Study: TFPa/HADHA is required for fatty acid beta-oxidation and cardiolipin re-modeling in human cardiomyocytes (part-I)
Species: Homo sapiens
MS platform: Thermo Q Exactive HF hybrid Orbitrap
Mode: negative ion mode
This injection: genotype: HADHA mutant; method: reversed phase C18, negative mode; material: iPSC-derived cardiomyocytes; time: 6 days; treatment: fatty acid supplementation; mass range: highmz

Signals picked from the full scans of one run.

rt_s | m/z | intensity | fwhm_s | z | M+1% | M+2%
254 | 1728.051 | 2.8e4 | 3 | 1 | 88 | -
254 | 1998.238 | 1.5e4 | 2 | 1 | 91 | -
254 | 1638.045 | 3.1e4 | 3 | - | - | -
254 | 1586.021 | 2.7e4 | 2 | 1 | 101 | -
254 | 1559.054 | 6.0e4 | 3 | - | - | -
254 | 1567.060 | 4.6e4 | 3 | 1 | 126 | -
254 | 1548.312 | 4.0e4 | 2 | 1 | 102 | 49
254 | 1611.078 | 3.9e4 | 3 | 1 | 76 | 46
254 | 1561.064 | 3.4e4 | 3 | 1 | 46 | -
254 | 1521.046 | 2.1e4 | 3 | - | - | -
254 | 1624.104 | 2.0e4 | 3 | 1 | 74 | 30
254 | 1711.006 | 1.8e4 | 3 | - | - | -
254 | 1598.089 | 1.0e5 | 2 | 1 | 107 | 52
254 | 1592.038 | 8.4e4 | 3 | 1 | 95 | 77
254 | 1631.024 | 5.6e4 | 4 | 1 | 63 | -
254 | 1734.069 | 3.9e4 | 3 | - | - | -
254 | 1388.940 | 3.2e4 | 3 | - | - | -
254 | 1479.056 | 3.2e4 | 3 | - | - | -
254 | 1577.084 | 2.0e4 | 3 | 1 | 66 | -
254 | 1297.878 | 2.0e4 | 3 | 1 | 87 | -
254 | 1501.048 | 2.3e4 | 4 | - | - | -
254 | 1756.118 | 1.7e4 | 3 | 1 | 118 | -
254 | 1674.036 | 3.3e4 | 3 | 1 | 103 | 73
254 | 1666.081 | 8.9e4 | 3 | 1 | 104 | -
254 | 1735.073 | 3.6e4 | 3 | 1 | 61 | -
254 | 1581.036 | 2.6e4 | 3 | - | - | -
254 | 1751.054 | 1.9e4 | 4 | 1 | 89 | 55
254 | 1730.070 | 1.6e4 | 3 | - | - | -
254 | 1556.099 | 1.5e4 | 3 | 1 | 89 | 48
255 | 1628.012 | 9.3e4 | 3 | 1 | 97 | 92
255 | 1749.090 | 1.8e4 | 3 | - | - | -
255 | 1450.086 | 1.6e4 | 2 | - | - | -
255 | 1655.043 | 7.7e4 | 3 | - | - | -
255 | 1705.068 | 2.3e4 | 4 | - | - | -
255 | 1689.993 | 1.6e4 | 4 | 1 | 104 | -
255 | 1737.043 | 1.6e4 | 4 | - | - | -
255 | 1277.714 | 1.1e5 | 3 | 1 | 59 | 48
255 | 1477.047 | 8.2e4 | 3 | 1 | 85 | -
255 | 1608.064 | 6.4e4 | 3 | 1 | 95 | -
255 | 1302.763 | 5.9e4 | 3 | - | - | -
255 | 1585.070 | 4.7e4 | 4 | 1 | 128 | 91
255 | 1304.732 | 2.9e4 | 2 | 1 | 69 | 32
255 | 1709.997 | 2.3e4 | 3 | - | - | -
255 | 1712.002 | 2.0e4 | 4 | 1 | 82 | -
255 | 1750.055 | 1.9e4 | 2 | - | - | -
255 | 1650.002 | 1.9e4 | 3 | 1 | 78 | -
255 | 1670.109 | 1.5e4 | 2 | 1 | 89 | -
256 | 1301.760 | 8.0e4 | 3 | - | - | -
256 | 1303.766 | 2.1e4 | 3 | - | - | -
256 | 1529.074 | 2.7e4 | 4 | - | - | -
256 | 1288.757 | 2.0e4 | 5 | - | - | -
256 | 1323.745 | 1.7e4 | 3 | 1 | 74 | 35
256 | 1527.066 | 5.4e4 | 4 | 1 | 93 | -
257 | 1657.061 | 1.1e5 | 5 | - | - | -
258 | 1656.055 | 1.1e5 | 7 | - | - | -
258 | 1714.014 | 2.5e4 | 7 | - | - | -
258 | 1205.755 | 1.1e5 | 4 | 1 | 62 | 24
258 | 1563.050 | 7.2e4 | 3 | - | - | -
258 | 1639.087 | 4.9e4 | 7 | 1 | 88 | -
258 | 1645.055 | 3.5e4 | 5 | - | - | -
258 | 1824.062 | 3.3e4 | 3 | 1 | 98 | -
258 | 1800.013 | 2.8e4 | 3 | 1 | 104 | -
258 | 1606.039 | 2.6e4 | 3 | 1 | 106 | -
258 | 1738.063 | 2.4e4 | 3 | 1 | 100 | -
258 | 1667.029 | 2.1e4 | 2 | - | - | -
258 | 1597.078 | 1.7e4 | 5 | - | - | -
258 | 1678.049 | 1.7e4 | 7 | 1 | 89 | -
258 | 1846.062 | 1.5e4 | 3 | - | - | -
258 | 1692.041 | 6.8e4 | 2 | - | - | -
258 | 1564.054 | 6.4e4 | 3 | - | - | -
259 | 1792.078 | 2.2e4 | 4 | 1 | 91 | -
259 | 1620.046 | 1.8e4 | 3 | - | - | -
259 | 1232.773 | 5.0e4 | 3 | - | - | -
260 | 1233.779 | 1.8e4 | 3 | - | - | -
260 | 1768.074 | 1.1e5 | 4 | 1 | 107 | -
260 | 1231.769 | 6.8e4 | 3 | - | - | -
260 | 1828.041 | 2.3e4 | 4 | 1 | 104 | -
260 | 1718.056 | 8.1e4 | 2 | 1 | 121 | -
260 | 1574.100 | 7.5e4 | 2 | 1 | 98 | 46
260 | 1589.064 | 6.5e4 | 4 | 1 | 92 | -
260 | 1708.092 | 6.0e4 | 2 | 1 | 96 | 91
260 | 1852.054 | 3.4e4 | 3 | - | - | -
260 | 1633.060 | 3.3e4 | 5 | - | - | -
260 | 1854.053 | 3.1e4 | 2 | 1 | 68 | 43
260 | 1850.075 | 2.5e4 | 4 | 1 | 101 | -
260 | 1668.033 | 2.1e4 | 5 | - | - | -
260 | 1790.071 | 1.9e4 | 3 | 1 | 96 | -
260 | 1732.100 | 1.9e4 | 2 | 1 | 94 | -
260 | 1881.062 | 1.5e4 | 2 | 1 | 64 | 53
260 | 1818.092 | 3.2e4 | 3 | 1 | 67 | -
260 | 1657.090 | 2.5e4 | 2 | - | - | -
260 | 1804.032 | 2.2e4 | 4 | - | - | -
260 | 1870.072 | 1.6e4 | 2 | - | - | -
260 | 1876.094 | 4.7e4 | 3 | 1 | 93 | 60
260 | 1820.106 | 4.5e4 | 3 | 1 | 90 | 53
260 | 1711.116 | 4.4e4 | 3 | - | - | -
260 | 1646.062 | 4.3e4 | 6 | - | - | -
260 | 1879.078 | 2.4e4 | 3 | - | - | -
260 | 1816.075 | 2.3e4 | 3 | 1 | 106 | -
260 | 1871.077 | 1.5e4 | 3 | - | - | -
261 | 1524.086 | 4.7e4 | 2 | 1 | 71 | -
261 | 1761.041 | 2.0e4 | 4 | - | - | -
261 | 1847.050 | 2.0e4 | 5 | - | - | -
261 | 1601.116 | 1.8e4 | 3 | - | - | -
261 | 1523.078 | 1.7e4 | 2 | - | - | -
261 | 1606.127 | 2.1e4 | 3 | 1 | 96 | 42
262 | 1564.060 | 8.8e4 | 3 | - | - | -
262 | 1765.050 | 7.6e4 | 4 | 1 | 118 | 86
262 | 1610.073 | 7.5e4 | 3 | 1 | 91 | -
262 | 1827.079 | 6.0e4 | 4 | - | - | -
262 | 1621.050 | 4.7e4 | 4 | 1 | 90 | -
262 | 1568.078 | 3.9e4 | 3 | 1 | 46 | -
262 | 1588.049 | 2.9e4 | 3 | - | - | -
262 | 1556.109 | 2.3e4 | 3 | 1 | 79 | 33
262 | 1344.731 | 2.2e4 | 3 | - | - | -
262 | 1759.029 | 2.2e4 | 4 | 1 | 165 | -
262 | 1571.033 | 2.1e4 | 2 | 1 | 87 | -
262 | 1644.018 | 2.1e4 | 2 | - | - | -
262 | 1701.071 | 1.9e4 | 4 | - | - | -
262 | 1370.743 | 1.7e4 | 3 | - | - | -
262 | 1849.057 | 1.7e4 | 5 | - | - | -
262 | 1390.752 | 1.8e4 | 3 | 1 | 43 | -
263 | 1367.767 | 8.0e4 | 3 | 1 | 70 | 30
263 | 1582.126 | 2.9e4 | 2 | 1 | 67 | 28
263 | 1539.048 | 2.8e4 | 4 | 1 | 115 | 64
263 | 1777.058 | 2.4e4 | 1 | 1 | 74 | -
263 | 1379.991 | 1.8e4 | 10 | - | - | -
263 | 1715.025 | 8.6e4 | 3 | 1 | 100 | 65
263 | 1293.730 | 8.3e4 | 3 | 1 | 71 | 34
263 | 1614.074 | 4.7e4 | 4 | - | - | -
263 | 1247.723 | 4.3e4 | 3 | 1 | 64 | 29
263 | 1339.735 | 4.1e4 | 3 | 1 | 70 | 40
263 | 1692.029 | 4.1e4 | 3 | - | - | -
263 | 1343.727 | 3.8e4 | 3 | - | - | -
263 | 1586.043 | 3.8e4 | 3 | 1 | 108 | -
263 | 1283.703 | 2.9e4 | 3 | 1 | 65 | -
263 | 1385.726 | 2.5e4 | 3 | 1 | 100 | 45
263 | 1389.748 | 2.3e4 | 3 | - | - | -
263 | 1714.021 | 2.2e4 | 3 | - | - | -
263 | 1323.715 | 2.2e4 | 3 | 1 | 73 | -
263 | 1345.724 | 2.2e4 | 3 | 1 | 78 | 42
263 | 1624.035 | 1.9e4 | 2 | 1 | 52 | -
263 | 1270.763 | 1.8e4 | 2 | - | - | -
263 | 1243.744 | 1.5e4 | 2 | 1 | 78 | 54
263 | 1792.029 | 1.5e4 | 2 | - | - | -
263 | 1375.733 | 2.1e4 | 3 | 1 | 69 | 31
263 | 1329.714 | 1.9e4 | 3 | 1 | 78 | -
263 | 1780.071 | 1.6e4 | 2 | - | - | -
263 | 1738.015 | 1.5e4 | 3 | - | - | -
263 | 1779.045 | 1.9e4 | 2 | - | - | -
264 | 1826.072 | 4.7e4 | 5 | - | - | -
264 | 1644.101 | 3.0e4 | 2 | - | - | -
264 | 1829.067 | 2.9e4 | 4 | 1 | 82 | 50
264 | 1802.024 | 2.6e4 | 4 | 1 | 108 | -
264 | 1848.054 | 2.5e4 | 5 | - | - | -
264 | 1843.047 | 1.9e4 | 4 | - | - | -
264 | 1805.034 | 1.8e4 | 5 | - | - | -
264 | 1579.983 | 1.7e4 | 5 | 1 | 50 | -
264 | 1591.076 | 3.8e4 | 2 | 1 | 61 | 37
264 | 1709.097 | 3.6e4 | 2 | - | - | -
264 | 1734.103 | 2.1e4 | 2 | - | - | -
264 | 1821.078 | 2.0e4 | 1 | 1 | 69 | -
264 | 1257.783 | 1.8e4 | 2 | - | - | -
264 | 1597.048 | 4.8e4 | 2 | 1 | 68 | 49
264 | 1816.072 | 4.8e4 | 1 | 1 | 81 | 55
264 | 1853.060 | 4.4e4 | 1 | - | - | -
264 | 1600.102 | 3.2e4 | 1 | 1 | 105 | 45
264 | 1862.074 | 3.2e4 | 2 | 1 | 106 | 57
264 | 1716.125 | 2.7e4 | 2 | - | - | -
264 | 1959.088 | 2.2e4 | 1 | - | - | -
264 | 1894.062 | 1.8e4 | 1 | 1 | 86 | -
264 | 1811.057 | 3.6e4 | 4 | 1 | 81 | 63
264 | 1873.077 | 2.3e4 | 2 | - | - | -
264 | 1892.052 | 2.1e4 | 2 | - | - | -
265 | 1764.140 | 2.9e4 | 2 | - | - | -
265 | 1868.024 | 2.5e4 | 2 | - | - | -
265 | 1279.997 | 1.6e4 | 6 | - | - | -
265 | 1669.049 | 8.5e4 | 5 | - | - | -
265 | 1870.069 | 7.6e4 | 3 | - | - | -
265 | 1760.111 | 6.0e4 | 3 | 1 | 92 | 103
265 | 1532.002 | 4.4e4 | 4 | 1 | 123 | 109
265 | 1652.084 | 3.2e4 | 3 | - | - | -
265 | 1663.107 | 1.1e5 | 3 | 1 | 55 | -
265 | 1773.563 | 8.4e4 | 4 | - | - | -
265 | 1741.095 | 6.2e4 | 2 | - | - | -
265 | 1523.059 | 5.6e4 | 2 | - | - | -
265 | 1758.110 | 4.9e4 | 3 | 1 | 70 | -
265 | 1810.055 | 4.7e4 | 3 | - | - | -
265 | 1754.120 | 4.1e4 | 1 | - | - | -
265 | 1677.102 | 2.3e4 | 3 | - | - | -
265 | 1219.748 | 2.0e4 | 2 | - | - | -
266 | 1768.072 | 7.3e4 | 3 | 1 | 135 | -
266 | 1772.649 | 6.3e4 | 2 | 1 | 86 | -
266 | 1872.072 | 4.0e4 | 4 | - | - | -
266 | 1757.083 | 3.0e4 | 3 | - | - | -
266 | 1207.767 | 1.8e4 | 3 | 1 | 83 | -
266 | 1522.054 | 5.5e4 | 2 | - | - | -
266 | 1772.565 | 5.4e4 | 3 | - | - | -
266 | 1740.080 | 5.1e4 | 2 | - | - | -
266 | 1803.133 | 4.0e4 | 2 | - | - | -
